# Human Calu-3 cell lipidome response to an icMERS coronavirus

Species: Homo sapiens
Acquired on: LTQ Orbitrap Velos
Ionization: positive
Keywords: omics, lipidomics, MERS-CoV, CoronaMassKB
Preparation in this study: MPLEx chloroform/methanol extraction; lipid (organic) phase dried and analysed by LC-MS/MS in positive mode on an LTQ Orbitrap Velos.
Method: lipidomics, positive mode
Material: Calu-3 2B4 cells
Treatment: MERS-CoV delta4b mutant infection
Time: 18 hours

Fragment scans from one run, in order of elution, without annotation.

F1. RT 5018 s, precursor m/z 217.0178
strong (>30%): 199.135 173.140 157.012
medium (5-30%): 183.234 175.097 171.154 159.198 157.990 155.074 145.023 109.016
weak (<5%): 200.129 111.054 87.117

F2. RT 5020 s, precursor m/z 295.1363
strong (>30%): 277.213 277.138 237.109 237.059 235.130 234.111 221.117 207.099 179.027 178.973 162.001 149.134 138.000 123.080 109.101
medium (5-30%): 172.855 159.976 139.973 116.968 96.054

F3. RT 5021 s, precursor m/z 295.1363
strong (>30%): 277.173
medium (5-30%): 278.214 267.253 259.289 253.170 249.210 241.128 238.235 237.225 235.168 222.118 221.148 159.195 149.061
weak (<5%): 251.220 239.091 233.221 219.109 211.171 207.176 191.178 185.192 181.093 179.082 157.179 124.974 123.014 84.918

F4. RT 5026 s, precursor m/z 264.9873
strong (>30%): 264.987 223.978 222.977
medium (5-30%): 247.242 224.979 221.993
weak (<5%): 251.981 247.973 241.986 207.003 205.974 177.164 163.148 151.148 149.132 137.133 135.117 123.117 121.101 111.117 111.080 109.101 97.101 97.064 95.085

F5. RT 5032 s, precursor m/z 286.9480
strong (>30%): 104.992
medium (5-30%): 177.067
weak (<5%): 242.003 205.045 204.956 189.207 168.994 168.179 160.976 158.881 135.123 130.902 122.164 102.963

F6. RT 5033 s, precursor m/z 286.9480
strong (>30%): 269.173 104.928
medium (5-30%): 270.187 268.298 243.174 242.221 229.094 227.178 213.133 205.025 169.044 147.101 123.091 82.991
weak (<5%): 257.034 256.181 225.094 216.163 215.214 202.028 178.037 171.174 159.064 149.022 127.119 113.044 103.053 94.949

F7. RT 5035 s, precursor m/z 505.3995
strong (>30%): 497.073 487.500
medium (5-30%): 488.495 463.549 459.467 448.881 447.295 446.417 445.367 423.188 420.074 403.267 341.051
weak (<5%): 471.320 461.526 431.422 424.472 409.437 387.424 380.155 365.406 351.246 319.306 317.252 281.253 237.115 223.144 199.126

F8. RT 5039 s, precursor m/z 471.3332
strong (>30%): 453.293 413.214 411.367 386.163 331.246 271.224
medium (5-30%): 462.387 454.335 435.405 425.369 415.403 414.111 412.298 409.088 397.333 389.342 387.146 371.374 354.778 339.362 330.271 325.238 309.267 279.060 270.321 235.138 216.096 195.186

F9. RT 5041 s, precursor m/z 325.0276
strong (>30%): 307.241 267.109 265.080
medium (5-30%): 308.236 306.323 297.326 283.247 279.251 265.934 261.264 255.223 251.133 243.059 237.231 235.147 207.119 193.112 181.112 179.126 137.059 109.093
weak (<5%): 291.176 281.268 240.158 223.235 206.019 197.136 123.037

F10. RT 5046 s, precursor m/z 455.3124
strong (>30%): 437.415
medium (5-30%): 419.338 413.179 397.233 396.367 395.252 394.144 383.219 381.236 377.265 373.028 372.358 371.198 369.652 368.358 367.278 359.146 329.285 325.208 322.967 315.129 301.221 295.202 283.120 265.097 261.155 253.115 209.162

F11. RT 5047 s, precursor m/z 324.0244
strong (>30%): 264.987 264.003 222.977
medium (5-30%): 265.988
weak (<5%): 306.169 252.053 239.000 135.080

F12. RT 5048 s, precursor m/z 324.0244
strong (>30%): 306.271 263.997
medium (5-30%): 307.207 305.273 296.268 282.273 278.242 268.266 267.075 265.039 250.228 242.290 226.101 208.066 204.090 180.019 174.847 168.188
weak (<5%): 308.237 260.149 242.932 238.968 224.165 218.099 184.232 164.029 123.019 108.999
